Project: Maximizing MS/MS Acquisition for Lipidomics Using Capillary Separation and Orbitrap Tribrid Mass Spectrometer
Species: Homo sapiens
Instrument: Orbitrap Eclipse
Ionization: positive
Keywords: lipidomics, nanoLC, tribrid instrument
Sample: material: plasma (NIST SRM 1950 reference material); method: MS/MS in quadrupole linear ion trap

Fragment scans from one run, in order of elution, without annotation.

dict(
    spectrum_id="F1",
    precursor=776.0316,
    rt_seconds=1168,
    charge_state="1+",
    msms=[
    (510.9700, 100),
    (542.8680, 60),
    (715.9850, 58),
    (426.8570, 55),
    (469.0090, 50),
    (514.8140, 47),
    (606.0211, 45),
    (578.9980, 43),
    (483.7640, 28),
    (591.9200, 25)
]
)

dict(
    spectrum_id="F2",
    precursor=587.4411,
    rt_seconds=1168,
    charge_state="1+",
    msms=[
    (102.1411, 100),
    (531.2700, 32),
    (103.1081, 23),
    (431.2151, 23),
    (275.1160, 19),
    (569.4880, 13),
    (474.2521, 10),
    (475.2151, 10),
    (528.5461, 10),
    (457.3380, 8)
]
)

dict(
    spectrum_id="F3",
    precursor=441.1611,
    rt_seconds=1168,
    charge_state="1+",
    msms=[
    (99.0380, 100),
    (352.0991, 40),
    (385.1620, 17),
    (381.2950, 15),
    (158.9831, 15),
    (57.0071, 12),
    (174.0810, 9),
    (109.0951, 8),
    (341.3451, 7),
    (153.0800, 6)
]
)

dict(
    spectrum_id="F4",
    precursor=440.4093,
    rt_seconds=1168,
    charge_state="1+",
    msms=[
    (174.0470, 100),
    (340.3391, 45),
    (283.2400, 14),
    (300.3180, 9),
    (156.0961, 8),
    (184.1340, 7),
    (123.1080, 5),
    (102.0730, 5),
    (56.9430, 5),
    (422.3411, 5)
]
)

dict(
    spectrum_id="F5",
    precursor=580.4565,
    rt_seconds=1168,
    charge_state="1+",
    msms=[
    (367.3370, 100),
    (366.3240, 47),
    (123.0510, 18),
    (411.0681, 14),
    (196.9750, 11),
    (309.2700, 8),
    (525.1721, 6),
    (469.2300, 5),
    (310.0511, 5),
    (449.4011, 5)
]
)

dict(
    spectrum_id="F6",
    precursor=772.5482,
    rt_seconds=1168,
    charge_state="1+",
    msms=[
    (490.0380, 100),
    (184.0240, 89),
    (534.0170, 49),
    (268.3130, 25),
    (294.3150, 25),
    (97.1141, 21),
    (83.1080, 21),
    (69.0451, 18),
    (85.0080, 9),
    (71.0070, 8)
]
)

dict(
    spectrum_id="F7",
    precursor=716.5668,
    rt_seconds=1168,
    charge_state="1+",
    msms=[
    (133.0580, 100),
    (184.0770, 64),
    (89.0450, 62),
    (579.9050, 36),
    (381.3110, 34),
    (383.3990, 33),
    (511.9380, 32),
    (70.9180, 30),
    (681.7020, 29),
    (592.9130, 27)
]
)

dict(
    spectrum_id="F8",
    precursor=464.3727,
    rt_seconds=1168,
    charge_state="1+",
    msms=[
    (360.9590, 100),
    (74.0191, 68),
    (464.3751, 67),
    (149.0290, 46),
    (431.1081, 41),
    (360.0600, 21),
    (343.0530, 20),
    (72.9650, 17),
    (167.0610, 16),
    (358.9410, 14)
]
)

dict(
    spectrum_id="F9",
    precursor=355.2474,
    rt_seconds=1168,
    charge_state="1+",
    msms=[
    (88.1230, 100),
    (285.0251, 26),
    (89.0920, 26),
    (73.0581, 17),
    (91.0390, 12),
    (57.0241, 12),
    (71.0710, 8),
    (95.0820, 5),
    (85.0670, 5),
    (269.0320, 5)
]
)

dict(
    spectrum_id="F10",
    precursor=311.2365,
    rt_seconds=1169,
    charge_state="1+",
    msms=[
    (239.0370, 100),
    (221.1171, 71),
    (224.9790, 38),
    (56.9481, 26),
    (91.0800, 18),
    (83.0761, 18),
    (72.9851, 18),
    (70.9700, 17),
    (69.0300, 17),
    (293.1890, 16)
]
)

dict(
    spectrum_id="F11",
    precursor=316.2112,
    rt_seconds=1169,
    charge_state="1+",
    msms=[
    (216.0040, 100),
    (102.1140, 36),
    (57.0530, 29),
    (176.0740, 24),
    (139.1310, 24),
    (159.1090, 16),
    (123.1230, 14),
    (121.0311, 14),
    (140.1040, 13),
    (54.9960, 12)
]
)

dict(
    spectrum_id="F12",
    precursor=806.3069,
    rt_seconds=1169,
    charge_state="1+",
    msms=[
    (490.0240, 100),
    (491.0421, 79),
    (184.1351, 18),
    (95.1080, 16),
    (109.0721, 15),
    (98.0790, 14),
    (73.9270, 14),
    (84.0020, 13),
    (240.2141, 12),
    (533.8751, 12)
]
)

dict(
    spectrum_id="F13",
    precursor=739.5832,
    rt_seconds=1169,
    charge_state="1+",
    msms=[
    (341.3091, 100),
    (340.3530, 99),
    (123.1271, 11),
    (283.1920, 9),
    (102.1331, 6),
    (439.3800, 6),
    (156.0971, 4),
    (184.1410, 4),
    (366.3900, 4),
    (282.2120, 4)
]
)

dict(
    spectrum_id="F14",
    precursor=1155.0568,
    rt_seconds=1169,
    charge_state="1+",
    msms=[
    (590.0211, 100),
    (489.9800, 87),
    (590.5730, 14),
    (490.4420, 5),
    (533.7770, 3),
    (494.7580, 2)
]
)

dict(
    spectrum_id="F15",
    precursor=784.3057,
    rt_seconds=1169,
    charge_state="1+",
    msms=[
    (184.0020, 100),
    (292.2780, 23),
    (95.0871, 18),
    (267.1950, 15),
    (310.2920, 14),
    (97.0871, 12),
    (81.0021, 11),
    (328.2030, 8),
    (82.9860, 7),
    (263.2671, 6)
]
)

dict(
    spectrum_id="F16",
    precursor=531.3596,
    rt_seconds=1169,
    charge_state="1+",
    msms=[
    (347.2101, 100),
    (184.0661, 35),
    (104.1320, 28),
    (475.2220, 25),
    (441.2501, 24),
    (403.1850, 24),
    (291.0481, 23),
    (513.4320, 21),
    (457.2831, 20),
    (119.1120, 18)
]
)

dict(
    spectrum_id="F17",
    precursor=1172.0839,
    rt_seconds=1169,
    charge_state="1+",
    msms=[
    (590.0840, 100),
    (591.1301, 54),
    (490.9600, 30),
    (490.2691, 25),
    (1011.1810, 23),
    (700.4390, 21),
    (293.0770, 19),
    (852.9081, 17),
    (1105.1320, 17),
    (698.8960, 16)
]
)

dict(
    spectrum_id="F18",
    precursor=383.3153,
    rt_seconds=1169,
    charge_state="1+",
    msms=[
    (57.0340, 100),
    (71.0140, 71),
    (109.1180, 68),
    (95.0690, 58),
    (85.0601, 51),
    (81.1081, 42),
    (83.0831, 38),
    (97.0611, 38),
    (66.9960, 28),
    (123.0920, 24)
]
)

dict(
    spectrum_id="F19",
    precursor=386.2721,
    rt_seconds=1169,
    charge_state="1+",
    msms=[
    (226.0591, 100),
    (225.0870, 64),
    (300.1230, 41),
    (238.9730, 38),
    (222.0421, 36),
    (149.0370, 24),
    (239.9750, 20),
    (90.9631, 18),
    (221.0531, 17),
    (73.9700, 17)
]
)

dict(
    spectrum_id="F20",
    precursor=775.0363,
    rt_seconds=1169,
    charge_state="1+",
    msms=[
    (184.0161, 100),
    (311.2900, 62),
    (715.1021, 34),
    (605.0010, 31),
    (310.2201, 30),
    (467.8110, 30),
    (383.9010, 29),
    (509.7870, 27),
    (510.0980, 24),
    (577.9390, 22)
]
)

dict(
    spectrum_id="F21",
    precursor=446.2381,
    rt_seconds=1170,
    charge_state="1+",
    msms=[
    (359.9360, 100),
    (99.0940, 97),
    (204.1010, 32),
    (359.0370, 32),
    (203.1500, 30),
    (148.9951, 24),
    (73.0230, 24),
    (91.0220, 23),
    (205.1521, 21),
    (150.0090, 13)
]
)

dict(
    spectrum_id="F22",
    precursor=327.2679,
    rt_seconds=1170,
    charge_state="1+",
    msms=[
    (99.0450, 100),
    (233.0930, 33),
    (174.9270, 21),
    (56.9851, 20),
    (153.0390, 19),
    (95.0581, 16),
    (229.1250, 15),
    (66.9071, 11),
    (228.0290, 11),
    (123.0531, 11)
]
)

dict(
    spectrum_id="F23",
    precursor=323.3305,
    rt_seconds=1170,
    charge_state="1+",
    msms=[
    (57.0700, 100),
    (85.0171, 53),
    (95.0471, 45),
    (83.0031, 36),
    (123.1030, 31),
    (81.0630, 30),
    (68.9830, 28),
    (109.0770, 27),
    (97.0660, 23),
    (305.1880, 19)
]
)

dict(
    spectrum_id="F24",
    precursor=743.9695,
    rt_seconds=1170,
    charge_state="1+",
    msms=[
    (490.0020, 100),
    (534.0050, 40),
    (240.2791, 22),
    (97.0991, 19),
    (83.0721, 18),
    (69.0200, 18),
    (266.2160, 14),
    (111.1051, 8),
    (700.3090, 8),
    (71.0520, 7)
]
)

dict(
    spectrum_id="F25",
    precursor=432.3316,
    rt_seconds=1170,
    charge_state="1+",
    msms=[
    (119.0390, 100),
    (134.9901, 34),
    (199.2010, 14),
    (281.1000, 5),
    (68.9410, 5),
    (355.3711, 4),
    (158.9570, 4),
    (107.1330, 4),
    (146.9731, 3),
    (129.0441, 3)
]
)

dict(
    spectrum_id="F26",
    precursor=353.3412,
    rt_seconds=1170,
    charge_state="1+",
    msms=[
    (57.0170, 100),
    (68.9771, 80),
    (95.0920, 62),
    (83.0310, 60),
    (71.0050, 59),
    (111.0570, 55),
    (109.0850, 53),
    (84.9870, 49),
    (99.0851, 44),
    (123.0820, 43)
]
)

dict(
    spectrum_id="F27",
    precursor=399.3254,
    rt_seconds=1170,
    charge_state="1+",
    msms=[
    (199.1210, 100),
    (111.0740, 91),
    (56.9851, 86),
    (71.0370, 84),
    (129.0250, 76),
    (101.0461, 68),
    (85.0380, 52),
    (381.3990, 50),
    (83.0350, 45),
    (213.0650, 37)
]
)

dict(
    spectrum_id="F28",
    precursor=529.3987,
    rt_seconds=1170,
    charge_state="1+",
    msms=[
    (183.9931, 100),
    (104.0930, 76),
    (511.4410, 19),
    (86.0291, 5),
    (346.2950, 3),
    (258.0740, 2)
]
)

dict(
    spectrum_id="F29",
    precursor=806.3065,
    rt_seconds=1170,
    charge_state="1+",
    msms=[
    (184.0910, 100),
    (490.9930, 37),
    (489.9441, 35),
    (97.0630, 16),
    (492.0490, 11),
    (625.4651, 8),
    (86.0660, 8),
    (81.1050, 8),
    (98.0961, 8),
    (267.1211, 7)
]
)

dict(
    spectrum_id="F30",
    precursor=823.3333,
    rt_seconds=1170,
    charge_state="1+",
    msms=[
    (490.0650, 100),
    (184.0291, 48),
    (97.0921, 29),
    (534.0700, 27),
    (240.2810, 26),
    (83.1180, 21),
    (340.2771, 13),
    (81.0500, 11),
    (95.0470, 11),
    (310.3781, 11)
]
)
